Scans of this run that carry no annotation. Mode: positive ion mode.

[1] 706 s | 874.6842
++++ (50-100%): m/z 689.6652	184.0782
+++ (15-50%): m/z 690.6707	688.6641	687.6530	352.2945	265.2651
++ (4-15%): m/z 814.9434	686.6639	552.0613	537.0327	415.3140	333.2601	292.9580	270.1844	264.2479	201.1671	135.1187	123.1211	111.1190	109.1090	97.1036

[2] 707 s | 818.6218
++++ (50-100%): m/z 633.6020	184.0802
+++ (15-50%): m/z 634.6104	632.5980	631.5994	630.5728	352.2982	341.3168	135.1186
++ (4-15%): m/z 760.6458	675.6364	635.6398	635.6008	389.3896	370.3608	369.3466	295.3155	293.2906	267.2796	185.0889	125.0035	95.0923

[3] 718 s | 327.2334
++++ (50-100%): m/z 327.2331
+++ (15-50%): m/z 285.2832
++ (4-15%): m/z 325.2351	325.2032	284.2120	243.8804	236.9051	232.9172	230.8770	220.8727	217.8952	215.8905	215.0767	192.8730	179.0725	173.1270	162.9095	135.1199	128.9510	116.9768	101.0622	97.1071

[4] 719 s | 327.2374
++++ (50-100%): m/z 327.2377
+++ (15-50%): m/z 230.8718	219.8872
++ (4-15%): m/z 325.2223	284.3075	281.9151	264.9014	251.9126	238.9259	233.9062	228.9091	227.1561	210.8965	208.8951	196.0971	165.1419	146.0679	135.1334	126.9729	125.1018	115.9723	97.0692

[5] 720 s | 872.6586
++++ (50-100%): m/z 690.6615	689.6633	687.6444
+++ (15-50%): m/z 870.7211	688.6643	688.6548	688.6320	687.7484	686.6313	599.6500	512.8814	424.3828	410.9944	349.3581	335.1716	265.2584	207.0633	203.1830	184.0761	155.0185	111.1181	95.0838

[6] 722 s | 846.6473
++++ (50-100%): m/z 662.6437	661.6362
+++ (15-50%): m/z 663.6475	660.6158	659.6131	397.3782	339.3056	184.0789
++ (4-15%): m/z 578.3053	410.3788	398.3922	353.2986	352.2935	290.3032	265.2622	185.0859	125.0007	123.1205	111.1203	109.1025	97.1029	95.0842

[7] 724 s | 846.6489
++++ (50-100%): m/z 661.6337
+++ (15-50%): m/z 663.6494	662.6410	660.6223	659.6179	184.0805
++ (4-15%): m/z 582.3880	397.3844	353.2953	352.2935	339.3064	316.9922	266.2687	265.2644	248.2526	247.2496	237.2137	165.1669	155.1809	155.0173	123.1194	121.1019

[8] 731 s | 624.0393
++++ (50-100%): m/z 622.0399
++ (4-15%): m/z 558.0292	540.0195	477.9970	476.0048	455.9931	393.9753
+ (0-4%): m/z 624.0362	560.0261	541.0148	456.9842	416.9563	415.9810	413.9813	352.9681	351.9681	331.9629	309.9612	289.9491	269.9381	245.9426	204.9752

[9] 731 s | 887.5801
++++ (50-100%): m/z 627.5402	341.3098	283.0250
+++ (15-50%): m/z 703.6621	629.5552	628.5580	605.6008	605.5570	284.0262	279.2392	269.2291	203.1784	184.0755
++ (4-15%): m/z 701.6328	630.5332	625.5438	625.4473	342.3086	283.2762	268.2828	163.1440	157.1124

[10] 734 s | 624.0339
++++ (50-100%): m/z 622.0336
+++ (15-50%): m/z 540.0091
++ (4-15%): m/z 558.0204	477.9970	475.9953
+ (0-4%): m/z 624.0418	541.0092	496.0045	476.9993	455.9860	415.9771	414.9647	413.9837	393.9724	391.9689	351.9624	333.9528	331.9610	290.9309	289.9422	168.0014	125.9913

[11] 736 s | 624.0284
++++ (50-100%): m/z 622.0242
+++ (15-50%): m/z 539.9988
++ (4-15%): m/z 624.0307	558.0112	477.9874	475.9934	393.9670
+ (0-4%): m/z 541.0062	457.9815	455.9840	415.9641	413.9732	394.9714	352.9445	351.9601	349.9614	334.9409	331.9506	290.9253	269.9373	186.9610	125.9892

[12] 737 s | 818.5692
++++ (50-100%): m/z 634.5650	633.5574
+++ (15-50%): m/z 631.5505	630.5270	369.3259	352.2690	184.0671
++ (4-15%): m/z 636.5867	635.5653	632.5541	548.3786	339.2857	295.2925	294.7990	265.2415	264.2673	247.2342	168.0007	148.1185	125.1281	123.1096	109.0979

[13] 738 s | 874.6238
++++ (50-100%): m/z 689.6235	687.6108
+++ (15-50%): m/z 690.6266	688.6104	352.2768	184.0654	109.0968
++ (4-15%): m/z 692.7441	691.6266	690.4859	491.3458	349.3538	340.8316	339.2779	279.2126	265.2474	242.0381	208.1343	199.1346	159.1395	121.0932	93.0677

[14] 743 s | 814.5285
++++ (50-100%): m/z 633.5574	207.9919	184.0691
+++ (15-50%): m/z 812.5268	634.5562	632.5425	631.5496	629.5279	627.5306	363.2805	339.2802	265.2464	123.1110
++ (4-15%): m/z 725.5048	675.6165	628.5029	605.5272	587.5850	289.2411	121.0972	111.0262	109.0330

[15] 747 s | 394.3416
++++ (50-100%): m/z 394.3416
++ (4-15%): m/z 323.2498	322.2505	251.1688	206.1161	167.0406	150.0236	149.0198	135.0936	134.0942
+ (0-4%): m/z 392.3704	349.1328	324.2729	289.0945	269.2045	176.1433	157.0191	135.1153	119.0945	119.0779	118.0814	70.9247

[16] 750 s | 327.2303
++++ (50-100%): m/z 327.2295
++ (4-15%): m/z 284.2950	261.8948	243.8823	230.8655	228.8936	217.8835	201.2192	191.1245	187.1720	186.0993	165.1455	165.0714	150.8475	150.0210	149.0196	126.9620	125.0965	119.9547	115.9609	108.0852	103.0774

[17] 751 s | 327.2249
++++ (50-100%): m/z 327.2214
+++ (15-50%): m/z 325.2159	256.2585	240.8701	215.8885
++ (4-15%): m/z 312.1749	298.8893	286.2625	284.2899	279.8551	251.1089	244.8809	235.8954	232.8565	226.1356	224.0957	195.8723	150.1429	135.1188	130.1264	130.0742	98.9604

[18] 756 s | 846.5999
++++ (50-100%): m/z 662.5958	661.5947
+++ (15-50%): m/z 663.6066	660.5863	659.5778	352.2824	339.2838
++ (4-15%): m/z 633.5488	526.3386	395.3411	265.2434	235.1037	224.2388	222.0890	185.0753	184.0641	167.1831	157.1155	147.1144	141.1252	126.1067	124.1109

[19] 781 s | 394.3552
++++ (50-100%): m/z 394.3545
+++ (15-50%): m/z 379.2076	322.2525	158.0708	149.0313	134.0963
++ (4-15%): m/z 391.3846	381.2580	379.2712	328.2438	311.2306	287.1269	229.1678	205.1015	204.1177	204.0978	198.1135	190.0910	177.1425	169.0877	150.0279	147.1239

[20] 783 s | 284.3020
++++ (50-100%): m/z 284.3029	135.1237
+++ (15-50%): m/z 282.3087	269.1909	243.2031	238.8857	230.8916	215.8991	213.1637	210.8873	189.1285	178.1325	175.1521	169.1080	159.1214	157.1081	135.0855	129.1062	129.0690	119.0897	115.9645	109.1048

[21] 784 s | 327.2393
++++ (50-100%): m/z 327.2396
+++ (15-50%): m/z 238.8852
++ (4-15%): m/z 325.3187	325.2235	325.1989	286.3187	285.2953	267.1687	266.1461	243.8929	228.1527	225.1273	220.8818	214.2097	210.8887	198.1911	195.8752	192.8822	149.0262	132.0940	131.0862	97.0696

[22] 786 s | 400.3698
++++ (50-100%): m/z 400.3732
++ (4-15%): m/z 395.9609	357.3118	336.9922	282.1406	274.2270	261.1860	246.1839	233.2011	175.0794	165.1251	161.1669	150.0695	149.1068	146.9182	138.1059	126.9637	125.1004	109.1036	105.0761	101.0303	93.0735

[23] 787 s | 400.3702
++++ (50-100%): m/z 400.3706
++ (4-15%): m/z 398.3744	398.2951	385.3605	357.0648	353.1840	313.1989	310.3244	309.1923	288.9059	275.2853	258.2076	188.0932	187.1212	185.1333	175.1140	147.0824	136.0396	129.0714	123.0834	120.1025	115.9669

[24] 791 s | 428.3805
++++ (50-100%): m/z 428.3760
+++ (15-50%): m/z 426.3609
++ (4-15%): m/z 425.4357	392.2565	389.2663	373.3072	345.3065	321.3229	288.2065	276.7846	271.3092	271.1651	247.1374	221.1866	212.2301	205.1208	165.0824	163.9631	149.1345	149.0860	107.0598	101.0645

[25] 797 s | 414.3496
++++ (50-100%): m/z 412.2417	372.0394	368.1925	333.2894	323.7854	303.2242	301.1268	296.2967	259.1192	239.9751	235.1469	230.1113	181.1100	176.1080	174.0985	161.1234	147.0531	144.8391	123.0598	119.0822	116.0428	102.0897

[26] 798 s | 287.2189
++++ (50-100%): m/z 287.2169
+++ (15-50%): m/z 285.2022	269.2098	244.1629	233.8887	217.1569	210.8769	199.1355	192.8569	189.1250	177.1182	171.1033	163.0982	161.1210	152.1029	143.0782	139.1016	135.0750	133.0940	121.0923	119.0806	115.9551

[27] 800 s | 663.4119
++++ (50-100%): m/z 551.2930	495.2297
+++ (15-50%): m/z 661.4578	661.4140	660.4064	621.9752	608.3543	607.3516	552.3013	497.2403	497.2291	496.2443	495.1396	440.1652	439.1764	327.0456	292.2117	284.7983	124.0769
++ (4-15%): m/z 329.1636	177.0990	158.9664

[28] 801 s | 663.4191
++++ (50-100%): m/z 551.2989	496.2404	495.2408
+++ (15-50%): m/z 660.4304	608.3536	607.3616	552.2986	440.2154	440.1740	439.1840	383.1199
++ (4-15%): m/z 663.4228	661.5009	661.4276	607.5104	553.2997	497.2611	421.2486	372.0461	301.1467	250.1678	138.0475

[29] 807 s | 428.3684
++++ (50-100%): m/z 428.3671
++ (4-15%): m/z 426.3171	369.1946	339.1702	331.1465	331.0380	321.3027	319.2324	316.2349	301.1285	258.1776	239.1827	237.7554	229.1097	212.1567	197.0784	189.0172	179.1369	176.9700	175.1396	163.1110	84.9814

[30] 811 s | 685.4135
++++ (50-100%): m/z 685.4124
++ (4-15%): m/z 683.4220	682.3204	547.7272	539.3580	531.4014	519.2603	496.2576	451.1566	449.1913	380.1302	349.1941	341.1988	291.2197	290.8060	266.1823	232.1557	211.9773	208.9064	193.1938	178.0504	153.1242

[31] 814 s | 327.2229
++++ (50-100%): m/z 327.2245
+++ (15-50%): m/z 235.8908	135.1133
++ (4-15%): m/z 325.2117	274.3245	261.8891	230.8575	220.8656	219.1467	215.8829	210.8807	192.8682	184.1670	177.1620	171.1135	170.0983	150.9688	149.0358	136.1342	130.9977	109.1062	95.0833

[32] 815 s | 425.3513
++++ (50-100%): m/z 425.3529	423.4477	422.4339	413.3645	384.3114	379.1540	370.1626	348.1730	342.2235	324.3317	295.1091	216.0329	214.2107	213.0544	205.0649	199.0328	195.0290	181.1180	167.0042	137.0937	133.9674	133.0969

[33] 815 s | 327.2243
++++ (50-100%): m/z 327.2231
++ (4-15%): m/z 325.2031	283.2802	283.2099	261.8914	253.8944	245.8759	243.8797	238.1823	228.8918	220.8625	218.8742	212.8793	209.0962	202.8644	195.1743	161.1289	149.1312	149.0253	137.1060	114.9786	110.0889

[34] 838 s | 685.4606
++++ (50-100%): m/z 685.4641
++ (4-15%): m/z 683.4499	678.1275	619.5546	614.8040	612.4159	610.4498	602.6074	583.4150	560.5165	532.7363	516.1307	506.4090	496.2792	492.2400	387.1808	333.0146	321.0662	284.8237	220.1027	200.1092	190.9072

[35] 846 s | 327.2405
++++ (50-100%): m/z 327.2414
+++ (15-50%): m/z 217.8979
++ (4-15%): m/z 325.2228	299.2026	285.2311	282.2812	261.9008	243.8927	238.8939	233.9119	230.8694	225.1431	220.8730	215.8991	212.8802	210.8866	202.8843	177.1768	159.1195	147.0822	139.9929	129.0780

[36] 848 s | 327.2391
++++ (50-100%): m/z 327.2371
+++ (15-50%): m/z 325.2271	261.9045	243.8978	238.8877	230.8850	220.8827	215.8992
++ (4-15%): m/z 286.2117	256.2588	251.1203	242.1798	228.8953	220.8626	214.7866	210.8896	192.8715	166.0765	158.9661	130.9681	119.0869	111.0891

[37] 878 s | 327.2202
++++ (50-100%): m/z 327.2200
++ (4-15%): m/z 325.3083	325.2069	282.8922	281.1864	279.8947	279.1270	261.8852	256.2660	243.8806	239.8666	235.8876	231.8748	222.8655	202.8590	196.8613	192.8706	189.9124	183.1125	176.9756	135.1193	128.9573

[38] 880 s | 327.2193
++++ (50-100%): m/z 327.2198
+++ (15-50%): m/z 325.2039	215.8839	192.8663
++ (4-15%): m/z 325.1376	289.1454	263.8650	251.8969	245.8844	245.0280	233.8863	230.8594	226.1108	222.8488	220.8661	216.8815	209.1044	191.1490	186.2239	173.1274	162.1346	116.9739

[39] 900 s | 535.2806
++++ (50-100%): m/z 535.2795
+++ (15-50%): m/z 533.3409	301.1747
++ (4-15%): m/z 532.2536	496.9757	431.8103	405.7766	371.1422	363.7583	337.1177	321.1621	281.1342	274.9333	261.0950	255.0760	255.0284	254.9046	233.9399	204.9981	199.0429	175.1277	134.0811

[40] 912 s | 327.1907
++++ (50-100%): m/z 327.1898
+++ (15-50%): m/z 325.1714	238.8487	230.8546	192.8455
++ (4-15%): m/z 325.2865	307.1098	256.8573	238.1335	233.8706	232.8275	231.8387	228.8643	223.8524	215.8613	210.8519	174.9690	151.0054	116.9510	115.9501	109.0499	100.0586

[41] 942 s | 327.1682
++++ (50-100%): m/z 327.1675
++ (4-15%): m/z 261.8605	240.8415	238.8317	235.8519	234.8575	233.8674	232.8351	229.0866	228.8516	228.1010	227.0575	215.8444	210.8339	190.8726	186.1883	174.8312	147.0912	117.9394	116.8422	98.9402	95.0348

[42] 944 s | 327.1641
++++ (50-100%): m/z 327.1646
+++ (15-50%): m/z 325.1481
++ (4-15%): m/z 279.8419	270.1581	243.8299	237.0940	230.8092	224.8345	207.8470	202.8288	193.8399	189.8826	187.0096	182.1545	174.0569	160.9683	159.9713	158.9308	138.9934	116.9437	115.9399	111.0657

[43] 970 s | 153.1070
++++ (50-100%): m/z 153.1077
+++ (15-50%): m/z 111.0678
++ (4-15%): m/z 138.0922	137.0789	125.0814	123.0653	117.0335	111.1029	110.0595	109.0552	108.9431	107.0676	98.0660	97.0608	96.0621	89.9659
+ (0-4%): m/z 136.0653	135.0564	127.0863	112.9478	112.0755	94.0436

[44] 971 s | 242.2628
++++ (50-100%): m/z 242.2624	142.1464
+++ (15-50%): m/z 186.2068	184.1891
++ (4-15%): m/z 218.9962	198.2060	197.0861	187.2085	185.1865	184.8671	179.1368	174.0129	169.0823	161.0842	158.0936	146.0895	143.1521	137.0865	131.0706	130.1448	109.0675	100.1028

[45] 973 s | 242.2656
++++ (50-100%): m/z 242.2658	142.1481
+++ (15-50%): m/z 186.2081	184.1919	100.1043
++ (4-15%): m/z 239.1288	226.0936	198.2064	194.2111	187.2093	184.0784	176.0927	175.0997	172.0954	160.0733	155.0415	143.1520	130.1454	129.0365	128.1284	111.0302	108.0747

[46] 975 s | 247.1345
++++ (50-100%): m/z 124.0706
+++ (15-50%): m/z 148.0672	125.0725	107.0460
++ (4-15%): m/z 189.0881	165.0915
+ (0-4%): m/z 230.1153	206.1118	190.0921	188.9818	166.0965	162.0730	160.0691	150.1059	150.0780	150.0716	149.0681	149.0436	130.0636	115.0719	98.0337	49.9620

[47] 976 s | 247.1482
++++ (50-100%): m/z 124.0776
+++ (15-50%): m/z 148.0755
++ (4-15%): m/z 206.1235	189.1034	165.1010	125.0798	107.0521
+ (0-4%): m/z 230.1218	219.1143	190.0986	189.1400	149.0751	132.1763	131.0521	128.9332	122.0885	118.9030	118.8575	108.0518	103.9270	89.9115	79.9790

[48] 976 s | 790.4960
++++ (50-100%): m/z 605.5021
+++ (15-50%): m/z 606.5074
++ (4-15%): m/z 607.5139	604.4946	603.4888	526.2595	421.2394	354.2733	353.2744	353.2532	352.2612	341.2809	340.2679	339.2617	267.2470	265.2342	260.0391	247.2229	184.0595	121.0908	111.1058	109.0926

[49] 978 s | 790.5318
++++ (50-100%): m/z 605.5271
+++ (15-50%): m/z 606.5327
++ (4-15%): m/z 607.5385	604.5220	603.5162	389.0398	352.2734	341.2914	339.2841	267.2590	265.2464	184.0698	135.1108	109.0964
+ (0-4%): m/z 608.5466	605.3943	526.2993	247.2338	158.9546	158.0701	123.1127	121.0976

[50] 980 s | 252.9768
++++ (50-100%): m/z 117.9612	115.9650
+++ (15-50%): m/z 133.9736	119.9565	116.9711
++ (4-15%): m/z 247.9650	231.9608	211.9506	208.8895	200.8750	192.1655	167.9907	149.0981	135.9747	126.9697	125.1363	118.9634	113.9654	98.9636	97.9559	51.9718	47.0280

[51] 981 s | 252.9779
++++ (50-100%): m/z 117.9610	115.9652
+++ (15-50%): m/z 133.9729	119.9563
++ (4-15%): m/z 251.1197	231.9060	226.8951	200.8732	190.8794	178.0639	172.0873	171.1067	135.9779	134.9819	126.9710	125.9665	120.9557	118.9642	116.9654	113.9698	98.9634	96.9410

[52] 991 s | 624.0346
++++ (50-100%): m/z 622.0289
+++ (15-50%): m/z 540.0057
++ (4-15%): m/z 558.0160	477.9888	475.9944	393.9687
+ (0-4%): m/z 624.0326	559.0211	541.0102	478.9893	457.9887	455.9878	415.9719	413.9784	391.9766	373.9675	351.9604	331.9514	292.9335	291.9420	289.9439	274.9346

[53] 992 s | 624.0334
++++ (50-100%): m/z 622.0289
+++ (15-50%): m/z 540.0061
++ (4-15%): m/z 558.0148	477.9898	455.9854	393.9716
+ (0-4%): m/z 624.0371	541.0061	478.9857	475.9912	457.9908	415.9713	413.9763	395.9668	354.9390	351.9573	331.9551	329.9594	311.9509	290.9266	289.9397	287.9520

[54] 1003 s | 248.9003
++++ (50-100%): m/z 115.9589
+++ (15-50%): m/z 174.8961	167.9170	148.0898	133.9696	131.9767	113.9639
++ (4-15%): m/z 227.8579	208.8794	207.1181	206.9122	205.9269	197.9000	186.9353	182.9508	181.9091	178.8630	178.0929	165.0330	158.8661	141.9614	140.9967

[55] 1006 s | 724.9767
++++ (50-100%): m/z 703.9675	701.9583
+++ (15-50%): m/z 713.9495	712.9845	702.9733	683.9477	681.9510	666.7704	622.0529	617.9471	609.1459	582.0149	505.4852	480.7173	158.9837	152.0546
++ (4-15%): m/z 711.9702	704.9619	702.1349	637.9628	537.9253	365.8192

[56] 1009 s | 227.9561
++++ (50-100%): m/z 145.9301
+++ (15-50%): m/z 163.9394	146.9327	144.9208	141.9803	136.9541	135.9420	128.9516	118.9653	118.9405	117.9354	113.9627	105.9344	100.9308	97.9672
++ (4-15%): m/z 219.8993	208.9616	159.9710	128.9448	116.9679	116.9411	114.9740

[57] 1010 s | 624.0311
++++ (50-100%): m/z 622.0295
+++ (15-50%): m/z 540.0068
++ (4-15%): m/z 558.0170	477.9898	475.9904	393.9690
+ (0-4%): m/z 624.0367	541.0072	478.9928	457.9822	455.9870	415.9737	413.9763	353.9561	352.9456	351.9616	331.9516	311.9518	291.9424	290.9317	289.9439	269.9396

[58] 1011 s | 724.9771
++++ (50-100%): m/z 703.9572	701.9623
+++ (15-50%): m/z 702.9685	681.9492	582.0107
++ (4-15%): m/z 724.9690	714.9577	712.9818	711.9705	702.0718	683.9440	602.0137	588.1396	582.0574	504.7437	382.9875	374.8390	282.9066	246.8562	225.9893	133.9621	49.0315

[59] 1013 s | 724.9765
++++ (50-100%): m/z 701.9630
+++ (15-50%): m/z 711.9507	703.9588	702.9622	683.9539	681.9487	602.0342	582.0151
++ (4-15%): m/z 724.9738	713.9683	713.9230	685.9342	684.9344	653.1471	634.5865	616.8264	469.1548	408.8170	238.8788	159.9729	143.0172	109.1022

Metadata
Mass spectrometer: maXis
Run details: method: aqueous extract, maXis; run type: blank
Data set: Human dataset
